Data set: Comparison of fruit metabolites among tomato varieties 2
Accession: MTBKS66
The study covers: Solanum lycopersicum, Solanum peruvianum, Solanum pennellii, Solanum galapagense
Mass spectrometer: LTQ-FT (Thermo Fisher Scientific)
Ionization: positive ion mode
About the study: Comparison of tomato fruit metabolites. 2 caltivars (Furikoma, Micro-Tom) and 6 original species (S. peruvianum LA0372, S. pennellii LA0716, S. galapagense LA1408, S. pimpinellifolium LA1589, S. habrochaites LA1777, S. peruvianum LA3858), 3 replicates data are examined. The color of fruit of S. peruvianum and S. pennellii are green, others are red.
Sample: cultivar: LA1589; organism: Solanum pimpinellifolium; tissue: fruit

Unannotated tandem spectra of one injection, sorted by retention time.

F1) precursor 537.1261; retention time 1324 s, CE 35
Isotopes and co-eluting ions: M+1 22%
195.1026 : 3; 289.1021 : 100; 313.2054 : 7; 331.1534 : 12; 355.1625 : 6; 383.0366 : 4; 397.1388 : 8; 500.9695 : 11; 519.0051 : 21

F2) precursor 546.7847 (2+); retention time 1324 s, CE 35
405.0540 : 25; 472.2331 : 24; 491.4391 : 25; 497.9388 : 100; 528.2111 : 50; 533.4453 : 94; 534.6846 : 69; 571.3301 : 28; 642.3624 : 48; 737.0563 : 63

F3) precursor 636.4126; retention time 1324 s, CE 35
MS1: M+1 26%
435.2342 : 3; 547.2792 : 9; 576.3962 : 100; 618.4034 : 5

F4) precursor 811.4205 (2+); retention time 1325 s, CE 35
666.2181 : 13; 680.3030 : 49; 681.1862 : 14; 722.8531 : 11; 736.7843 : 100; 737.3952 : 29; 788.4842 : 25; 793.5082 : 8; 1164.4565 : 10; 1165.4941 : 16

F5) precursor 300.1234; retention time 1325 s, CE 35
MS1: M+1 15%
165.1220 : 13; 177.1364 : 14; 222.1065 : 6; 254.7363 : 9; 256.9268 : 11; 259.1168 : 10; 282.1017 : 100; 286.1476 : 9; 287.9532 : 8; 290.9447 : 16

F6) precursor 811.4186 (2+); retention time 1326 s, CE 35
666.1927 : 15; 680.2296 : 49; 681.0037 : 16; 722.7294 : 13; 736.7676 : 100; 737.4670 : 35; 788.4964 : 26; 793.6899 : 10; 1164.4595 : 10; 1165.5199 : 22

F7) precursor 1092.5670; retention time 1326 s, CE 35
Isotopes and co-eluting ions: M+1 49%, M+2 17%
1032.4985 : 100; 1074.5168 : 11

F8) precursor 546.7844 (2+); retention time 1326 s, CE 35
404.9116 : 33; 417.1903 : 22; 472.2526 : 26; 497.8298 : 100; 528.0950 : 86; 533.3658 : 62; 534.7811 : 43; 642.3190 : 44; 736.2977 : 33; 737.1035 : 30

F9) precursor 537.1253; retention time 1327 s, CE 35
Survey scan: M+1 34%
195.1440 : 3; 251.2110 : 5; 287.1394 : 3; 289.0835 : 100; 313.1246 : 7; 331.0991 : 9; 355.1840 : 6; 397.1655 : 9; 500.9993 : 8; 518.9520 : 26

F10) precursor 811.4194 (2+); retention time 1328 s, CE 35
666.2094 : 14; 680.2623 : 62; 681.1279 : 16; 722.7915 : 18; 736.7687 : 100; 737.4700 : 37; 788.5374 : 22; 793.6149 : 11; 1164.5400 : 11; 1165.5305 : 18

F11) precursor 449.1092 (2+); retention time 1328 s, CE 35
195.0042 : 5; 287.0332 : 100; 297.5766 : 5; 313.3350 : 7; 325.2081 : 8; 349.4127 : 6; 367.5852 : 8; 405.2030 : 9; 413.1024 : 6; 431.1578 : 21

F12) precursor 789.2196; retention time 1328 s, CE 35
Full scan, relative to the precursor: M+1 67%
234.0726 : 7; 251.0772 : 100; 273.0670 : 23; 315.0442 : 6; 363.1096 : 5; 381.1121 : 7; 523.1215 : 10; 538.7687 : 10; 660.0160 : 7; 771.1373 : 4

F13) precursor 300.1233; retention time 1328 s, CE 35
179.0352 : 47; 180.0477 : 46; 188.2407 : 15; 244.1444 : 27; 247.2459 : 16; 254.0433 : 36; 272.2433 : 23; 278.1960 : 38; 282.1541 : 100; 290.7504 : 49

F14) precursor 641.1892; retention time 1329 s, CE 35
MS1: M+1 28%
207.1714 : 32; 369.0614 : 37; 429.1526 : 54; 479.2979 : 33; 597.2645 : 19; 605.0668 : 15; 609.1436 : 22; 613.2126 : 53; 622.5154 : 12; 623.1534 : 100

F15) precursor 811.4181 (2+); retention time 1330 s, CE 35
666.2293 : 15; 680.3604 : 64; 722.9185 : 18; 736.7903 : 100; 737.4760 : 37; 788.5637 : 25; 794.0513 : 8; 1164.4814 : 8; 1165.4741 : 22; 1222.5786 : 10

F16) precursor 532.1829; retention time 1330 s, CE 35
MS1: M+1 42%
284.1486 : 100; 386.2142 : 43

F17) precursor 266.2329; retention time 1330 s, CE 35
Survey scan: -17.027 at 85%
166.1024 : 7; 167.1042 : 9; 174.0402 : 8; 174.9667 : 5; 194.8616 : 5; 201.9511 : 58; 220.1334 : 7; 238.0019 : 100; 248.1791 : 11; 249.0795 : 10

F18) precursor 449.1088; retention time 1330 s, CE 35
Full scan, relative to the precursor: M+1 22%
287.1120 : 100; 289.2803 : 17; 317.7403 : 14; 328.8606 : 11; 368.0446 : 9; 386.7119 : 9; 388.1834 : 14; 413.1020 : 10; 430.4048 : 16; 431.3047 : 20

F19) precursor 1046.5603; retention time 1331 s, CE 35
375.4019 : 2; 572.2383 : 2; 735.1505 : 2; 883.1075 : 3; 884.3740 : 2; 914.5990 : 4; 1026.4082 : 2; 1028.5466 : 100; 1029.5576 : 5

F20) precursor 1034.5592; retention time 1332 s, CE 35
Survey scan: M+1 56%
398.4117 : 4; 416.4338 : 7; 578.3805 : 4; 872.4132 : 2; 902.4736 : 6; 1016.4773 : 100

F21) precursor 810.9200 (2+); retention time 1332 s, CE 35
666.0506 : 20; 679.7911 : 47; 680.4692 : 46; 722.6024 : 25; 736.2552 : 100; 737.0643 : 93; 788.0546 : 29; 793.2792 : 16; 1065.4476 : 17; 1164.4764 : 25

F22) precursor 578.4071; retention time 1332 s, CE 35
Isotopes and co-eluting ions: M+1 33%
255.2290 : 13; 273.3130 : 2; 560.3841 : 100; 561.4915 : 3

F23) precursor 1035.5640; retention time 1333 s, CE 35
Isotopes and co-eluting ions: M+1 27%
399.4132 : 3; 416.4435 : 3; 417.4663 : 3; 579.4371 : 4; 873.4387 : 3; 903.6423 : 6; 1017.5194 : 100

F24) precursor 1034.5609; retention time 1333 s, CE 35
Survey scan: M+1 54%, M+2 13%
398.4297 : 4; 416.3698 : 6; 578.4244 : 4; 902.4426 : 6; 1016.4639 : 100

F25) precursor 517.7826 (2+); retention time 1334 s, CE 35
351.2175 : 39; 384.0483 : 33; 384.7484 : 34; 436.3407 : 72; 451.4356 : 41; 459.1899 : 64; 468.2212 : 58; 473.1178 : 100; 498.7123 : 48; 499.4355 : 41

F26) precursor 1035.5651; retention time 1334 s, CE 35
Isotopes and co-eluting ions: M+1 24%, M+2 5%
398.4210 : 2; 399.4652 : 2; 416.4024 : 4; 417.4584 : 3; 579.4757 : 3; 873.4896 : 2; 903.5309 : 5; 1017.5134 : 100

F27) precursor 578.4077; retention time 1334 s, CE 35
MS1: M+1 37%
255.2140 : 15; 273.3189 : 2; 560.4196 : 100; 561.3943 : 4

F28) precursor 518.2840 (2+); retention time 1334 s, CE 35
270.1764 : 19; 356.1984 : 61; 389.0638 : 18; 437.2083 : 63; 463.9758 : 24; 479.3930 : 17; 500.2276 : 100; 670.9477 : 24; 695.1968 : 18; 702.3818 : 26

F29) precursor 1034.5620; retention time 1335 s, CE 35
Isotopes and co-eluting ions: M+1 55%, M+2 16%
398.4425 : 5; 416.4527 : 6; 578.4792 : 5; 872.4781 : 2; 902.4685 : 5; 1016.5012 : 100; 1017.4692 : 3

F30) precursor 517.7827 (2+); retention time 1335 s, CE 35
308.0513 : 39; 374.4207 : 42; 384.0704 : 50; 436.2470 : 80; 436.9966 : 53; 458.8194 : 60; 466.5073 : 52; 473.1747 : 100; 499.2160 : 63; 537.2446 : 47

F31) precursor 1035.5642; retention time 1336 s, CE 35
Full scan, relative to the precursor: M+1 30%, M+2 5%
398.3941 : 2; 416.4514 : 3; 417.4638 : 5; 579.5297 : 3; 903.6943 : 4; 1017.5205 : 100

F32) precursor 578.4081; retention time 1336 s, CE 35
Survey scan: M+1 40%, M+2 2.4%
255.1731 : 14; 560.4009 : 100; 561.4434 : 3

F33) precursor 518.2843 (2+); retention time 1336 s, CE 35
307.9664 : 97; 355.9579 : 31; 369.5714 : 23; 429.1511 : 26; 436.9442 : 25; 459.1231 : 78; 500.1329 : 100; 502.9210 : 60; 508.7819 : 56; 600.7097 : 35

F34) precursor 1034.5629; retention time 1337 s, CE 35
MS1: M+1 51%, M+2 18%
398.4289 : 3; 416.4337 : 7; 578.3947 : 5; 872.5682 : 3; 902.4875 : 5; 1016.5323 : 100; 1017.4889 : 3

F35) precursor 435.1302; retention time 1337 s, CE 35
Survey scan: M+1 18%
273.1366 : 100

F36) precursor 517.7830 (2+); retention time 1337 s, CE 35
355.3660 : 54; 436.3556 : 45; 437.3079 : 35; 442.1931 : 45; 443.3081 : 48; 458.8638 : 99; 473.2266 : 59; 499.3088 : 100; 500.1628 : 29; 850.8511 : 32

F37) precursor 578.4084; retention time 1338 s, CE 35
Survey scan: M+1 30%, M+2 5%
255.2436 : 11; 560.4679 : 100; 561.3860 : 4

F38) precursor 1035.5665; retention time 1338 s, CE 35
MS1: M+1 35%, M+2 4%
398.4742 : 2; 399.4823 : 2; 416.3651 : 2; 417.4496 : 3; 579.4591 : 3; 903.5636 : 5; 1017.5159 : 100

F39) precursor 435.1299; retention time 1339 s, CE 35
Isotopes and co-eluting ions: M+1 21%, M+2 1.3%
273.0859 : 100

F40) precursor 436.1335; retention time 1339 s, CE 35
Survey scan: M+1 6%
273.1018 : 43; 274.1896 : 100

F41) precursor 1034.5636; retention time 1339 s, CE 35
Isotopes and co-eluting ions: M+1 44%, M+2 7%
398.4370 : 4; 416.3931 : 8; 560.5069 : 2; 578.5411 : 4; 872.4437 : 2; 902.4897 : 6; 1016.4956 : 100

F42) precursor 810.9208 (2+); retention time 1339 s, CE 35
665.7220 : 12; 679.7879 : 48; 680.4885 : 38; 722.5811 : 20; 736.3820 : 100; 736.9871 : 76; 788.1028 : 33; 1065.4475 : 12; 1164.5356 : 27; 1165.5852 : 16

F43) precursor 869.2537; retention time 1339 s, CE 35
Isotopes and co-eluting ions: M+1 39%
280.2226 : 19; 323.2162 : 38; 681.0505 : 27; 694.3478 : 21; 707.2554 : 88; 707.8580 : 35; 781.2635 : 32; 792.7984 : 27; 849.9923 : 23; 851.4479 : 100

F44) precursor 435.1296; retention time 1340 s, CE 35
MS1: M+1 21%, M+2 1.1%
273.0452 : 100

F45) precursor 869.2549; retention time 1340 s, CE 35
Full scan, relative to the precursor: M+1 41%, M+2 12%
569.4753 : 37; 589.3787 : 27; 625.5350 : 31; 647.4196 : 28; 680.5532 : 29; 706.8178 : 34; 707.6254 : 25; 783.1112 : 37; 825.2738 : 29; 851.3163 : 100

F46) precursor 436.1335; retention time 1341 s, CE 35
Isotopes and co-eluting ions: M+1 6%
273.1214 : 43; 274.1453 : 100

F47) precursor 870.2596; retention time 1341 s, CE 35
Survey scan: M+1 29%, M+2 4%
475.0712 : 46; 521.3084 : 36; 573.7664 : 25; 587.7330 : 24; 710.1015 : 27; 741.4069 : 26; 788.8862 : 41; 850.7371 : 56; 851.4207 : 27; 852.4144 : 100

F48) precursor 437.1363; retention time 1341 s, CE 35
273.1347 : 54; 274.1552 : 49; 275.1109 : 100; 419.0420 : 2

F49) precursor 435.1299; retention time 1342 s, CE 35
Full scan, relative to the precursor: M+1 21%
273.0585 : 100

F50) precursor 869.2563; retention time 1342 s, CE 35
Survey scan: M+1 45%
454.2778 : 60; 670.5322 : 20; 678.1729 : 32; 706.4978 : 27; 707.2978 : 90; 713.2145 : 54; 824.6586 : 28; 825.3178 : 30; 841.3463 : 55; 851.5173 : 100

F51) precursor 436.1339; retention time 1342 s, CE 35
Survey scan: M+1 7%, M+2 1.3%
273.1761 : 52; 274.1387 : 100

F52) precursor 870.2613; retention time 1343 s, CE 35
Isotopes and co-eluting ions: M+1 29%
457.9602 : 37; 537.8461 : 33; 546.3036 : 54; 690.6298 : 64; 708.2432 : 48; 756.5331 : 37; 834.3551 : 39; 835.4648 : 34; 851.3495 : 100; 852.1255 : 72

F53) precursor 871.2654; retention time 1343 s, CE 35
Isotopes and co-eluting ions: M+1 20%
501.1934 : 100; 546.3021 : 42; 579.3542 : 58; 587.1210 : 43; 595.2602 : 46; 637.0949 : 60; 691.2905 : 44; 709.3253 : 92; 852.6217 : 74; 853.6146 : 41

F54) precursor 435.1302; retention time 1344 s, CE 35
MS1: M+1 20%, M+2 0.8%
273.1139 : 100

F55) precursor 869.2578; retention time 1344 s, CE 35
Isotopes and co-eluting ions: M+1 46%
460.2758 : 41; 512.3101 : 35; 552.3596 : 54; 565.6287 : 27; 619.1737 : 45; 777.4553 : 31; 803.5491 : 71; 841.2479 : 24; 851.2209 : 100; 852.2293 : 47

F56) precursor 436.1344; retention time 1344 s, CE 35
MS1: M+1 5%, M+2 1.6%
273.1592 : 43; 274.2035 : 100; 418.0581 : 2

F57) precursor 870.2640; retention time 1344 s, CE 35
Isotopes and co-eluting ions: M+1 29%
462.4479 : 23; 483.0654 : 26; 622.0897 : 57; 638.8409 : 43; 707.1546 : 100; 708.2650 : 46; 777.2643 : 47; 834.2816 : 26; 851.8661 : 43; 852.5172 : 31

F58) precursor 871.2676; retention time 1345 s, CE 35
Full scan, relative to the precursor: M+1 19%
380.2543 : 54; 492.9673 : 24; 587.0742 : 19; 713.5222 : 22; 768.7827 : 34; 781.4600 : 24; 829.7352 : 42; 831.0239 : 100; 835.4570 : 24; 852.5683 : 68

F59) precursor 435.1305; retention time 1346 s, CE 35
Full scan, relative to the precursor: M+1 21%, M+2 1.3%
273.1121 : 100

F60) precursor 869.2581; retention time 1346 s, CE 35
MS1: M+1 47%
372.3451 : 32; 409.3170 : 54; 458.3134 : 26; 518.5863 : 27; 557.2673 : 46; 705.2867 : 44; 707.6462 : 100; 727.3155 : 24; 784.3609 : 37; 825.4447 : 90

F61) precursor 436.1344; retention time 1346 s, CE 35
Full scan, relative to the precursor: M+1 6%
273.0561 : 44; 274.0827 : 100

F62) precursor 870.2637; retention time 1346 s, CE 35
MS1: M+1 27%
384.1693 : 29; 452.2526 : 20; 512.4167 : 25; 717.3571 : 33; 736.6375 : 36; 770.5477 : 51; 776.0582 : 100; 784.3735 : 26; 835.5290 : 21; 851.4810 : 28

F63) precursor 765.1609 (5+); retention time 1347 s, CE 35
895.1505 : 11; 899.1526 : 13; 899.7874 : 18; 903.0145 : 20; 923.1355 : 25; 923.7678 : 33; 927.9368 : 100; 1165.0217 : 11; 1199.2971 : 11; 1202.3364 : 12

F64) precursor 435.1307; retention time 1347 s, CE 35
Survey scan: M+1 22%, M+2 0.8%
273.0829 : 100

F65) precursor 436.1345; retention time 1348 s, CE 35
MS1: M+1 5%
273.0982 : 45; 274.0880 : 100

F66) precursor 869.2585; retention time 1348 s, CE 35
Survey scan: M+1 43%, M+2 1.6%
588.6364 : 58; 670.4748 : 41; 689.3828 : 41; 738.0605 : 40; 767.7789 : 100; 807.4726 : 40; 819.1557 : 73; 825.5346 : 34; 850.5489 : 45; 851.5429 : 95

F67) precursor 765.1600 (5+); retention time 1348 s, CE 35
895.0928 : 10; 899.4461 : 22; 903.0178 : 17; 919.0886 : 11; 923.4851 : 47; 927.9210 : 100; 930.8519 : 17; 1161.1973 : 9; 1164.9056 : 14; 1199.0739 : 10

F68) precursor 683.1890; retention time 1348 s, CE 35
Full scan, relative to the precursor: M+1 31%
273.1159 : 23; 297.1619 : 14; 315.1299 : 25; 339.1238 : 13; 381.0936 : 23; 485.1168 : 26; 503.0333 : 100; 520.3353 : 11; 521.0038 : 91; 664.9815 : 22

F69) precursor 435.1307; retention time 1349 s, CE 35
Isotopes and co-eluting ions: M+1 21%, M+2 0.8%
273.0802 : 100

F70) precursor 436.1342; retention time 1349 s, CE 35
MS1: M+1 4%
273.0885 : 48; 274.0677 : 100

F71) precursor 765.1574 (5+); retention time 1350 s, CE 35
736.8917 : 15; 899.2001 : 18; 919.1168 : 15; 921.1841 : 15; 923.1787 : 36; 923.8686 : 39; 927.4229 : 22; 928.0634 : 100; 930.5611 : 16; 1165.1296 : 15

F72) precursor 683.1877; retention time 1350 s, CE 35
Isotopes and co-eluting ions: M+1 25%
273.2465 : 26; 315.0876 : 21; 339.1682 : 13; 381.1797 : 18; 485.1019 : 13; 503.0423 : 100; 520.9138 : 81; 595.2324 : 20; 639.2989 : 20; 664.8992 : 23

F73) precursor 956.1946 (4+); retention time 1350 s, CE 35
920.5866 : 11; 923.4514 : 22; 927.8374 : 39; 1193.3260 : 9; 1198.9109 : 24; 1203.6635 : 14; 1230.7183 : 11; 1231.3960 : 7; 1236.0981 : 12; 1236.8011 : 100

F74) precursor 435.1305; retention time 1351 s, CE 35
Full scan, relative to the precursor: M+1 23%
273.1426 : 100

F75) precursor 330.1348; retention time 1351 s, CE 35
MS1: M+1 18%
312.1118 : 100

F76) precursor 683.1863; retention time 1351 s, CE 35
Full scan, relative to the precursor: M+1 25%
271.1011 : 21; 273.0592 : 45; 315.1095 : 24; 381.1902 : 31; 485.1149 : 26; 503.0955 : 100; 521.0901 : 100; 595.1398 : 60; 639.2366 : 50; 665.1367 : 32

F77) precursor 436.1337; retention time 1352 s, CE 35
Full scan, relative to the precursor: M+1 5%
273.1139 : 38; 274.1341 : 100

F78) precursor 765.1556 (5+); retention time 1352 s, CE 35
742.5631 : 11; 899.5044 : 18; 902.7200 : 11; 918.8860 : 10; 920.7502 : 7; 923.3333 : 40; 927.8315 : 100; 930.8611 : 16; 1165.4976 : 13; 1198.8796 : 9

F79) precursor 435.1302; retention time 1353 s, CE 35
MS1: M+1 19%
273.1172 : 100

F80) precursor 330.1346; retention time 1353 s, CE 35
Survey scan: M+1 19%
312.1277 : 100

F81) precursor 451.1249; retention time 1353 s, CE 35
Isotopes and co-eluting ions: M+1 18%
168.9679 : 2; 184.0331 : 2; 289.1760 : 100; 358.3652 : 5; 397.1138 : 5; 415.2319 : 3; 421.1302 : 3; 433.2043 : 10

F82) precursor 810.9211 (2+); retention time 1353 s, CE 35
680.0521 : 88; 722.6016 : 24; 736.2860 : 100; 736.9607 : 89; 787.8738 : 21; 788.6020 : 15; 1065.3885 : 13; 1164.4353 : 30; 1165.6150 : 20; 1221.4922 : 15

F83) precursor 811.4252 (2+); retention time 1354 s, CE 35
666.2563 : 14; 680.2012 : 49; 681.0259 : 19; 722.7907 : 12; 736.7327 : 100; 737.5703 : 30; 788.3597 : 15; 793.6839 : 11; 1164.4905 : 8; 1165.5344 : 17

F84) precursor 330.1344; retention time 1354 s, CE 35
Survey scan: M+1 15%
312.1262 : 100

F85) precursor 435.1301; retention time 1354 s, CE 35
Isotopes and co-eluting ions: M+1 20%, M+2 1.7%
273.0691 : 100

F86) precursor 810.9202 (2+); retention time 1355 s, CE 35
666.1017 : 18; 680.0438 : 80; 722.6210 : 22; 736.4037 : 100; 737.0093 : 68; 788.1013 : 26; 793.0974 : 15; 1065.4441 : 15; 1164.4524 : 29; 1165.4735 : 16

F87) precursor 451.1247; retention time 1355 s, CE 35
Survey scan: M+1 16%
289.1758 : 100; 301.9765 : 2; 385.3157 : 3; 404.4853 : 2; 432.9284 : 8

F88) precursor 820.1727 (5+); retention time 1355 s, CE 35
789.8325 : 9; 793.5316 : 24; 963.1977 : 10; 967.7322 : 14; 982.1909 : 86; 987.0737 : 24; 991.5864 : 100; 995.9409 : 74; 996.6658 : 9; 1270.7804 : 12

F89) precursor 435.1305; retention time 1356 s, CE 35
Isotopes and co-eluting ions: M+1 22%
273.0904 : 100

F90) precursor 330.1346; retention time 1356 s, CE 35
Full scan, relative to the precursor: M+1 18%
266.0858 : 2; 284.2240 : 6; 285.9449 : 9; 300.0853 : 2; 312.1577 : 100; 313.2268 : 2; 321.2905 : 2

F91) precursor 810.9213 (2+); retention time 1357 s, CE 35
666.0366 : 12; 679.7760 : 30; 680.4604 : 24; 722.6829 : 14; 736.5239 : 100; 737.4363 : 13; 787.8582 : 12; 788.5503 : 11; 1164.4224 : 14; 1165.4739 : 13

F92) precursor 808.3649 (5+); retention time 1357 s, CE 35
782.2299 : 11; 785.4906 : 10; 949.4087 : 12; 953.5193 : 26; 957.0618 : 9; 972.9193 : 10; 974.6985 : 7; 977.5976 : 28; 981.8586 : 100; 984.7514 : 10

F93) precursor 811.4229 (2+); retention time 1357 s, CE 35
666.2165 : 12; 680.2056 : 48; 680.9580 : 20; 722.7933 : 12; 736.7215 : 100; 737.4640 : 33; 788.5628 : 28; 793.6999 : 12; 1165.5397 : 21; 1222.5686 : 8

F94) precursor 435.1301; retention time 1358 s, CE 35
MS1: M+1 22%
273.0348 : 100; 417.2257 : 5

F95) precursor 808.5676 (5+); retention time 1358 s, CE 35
779.9960 : 9; 782.3085 : 9; 785.7131 : 11; 953.6116 : 19; 957.0196 : 11; 972.7756 : 7; 974.7430 : 10; 977.3741 : 36; 978.1168 : 7; 981.8130 : 100

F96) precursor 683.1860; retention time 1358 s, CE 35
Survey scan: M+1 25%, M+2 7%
273.1687 : 21; 315.0560 : 18; 381.0886 : 17; 417.2830 : 8; 485.1337 : 9; 502.9963 : 65; 520.9492 : 100; 595.0654 : 8; 657.9908 : 8; 665.2130 : 19

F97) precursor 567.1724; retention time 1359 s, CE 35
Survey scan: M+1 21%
273.1738 : 100; 285.1426 : 6; 315.1866 : 14; 369.1060 : 13; 387.1849 : 8; 405.0715 : 51; 417.1398 : 7; 435.0101 : 75; 548.4851 : 4; 549.2753 : 7

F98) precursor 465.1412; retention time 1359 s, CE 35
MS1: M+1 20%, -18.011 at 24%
303.1309 : 100

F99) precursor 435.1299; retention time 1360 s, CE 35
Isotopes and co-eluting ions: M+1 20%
273.1091 : 100; 315.0977 : 2; 339.0464 : 2; 380.9890 : 3; 417.0459 : 11

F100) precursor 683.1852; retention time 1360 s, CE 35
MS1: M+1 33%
273.1573 : 15; 297.1842 : 10; 315.1669 : 11; 339.0554 : 9; 381.1144 : 10; 484.9800 : 15; 503.0809 : 65; 505.1251 : 8; 520.9223 : 100; 664.9575 : 14
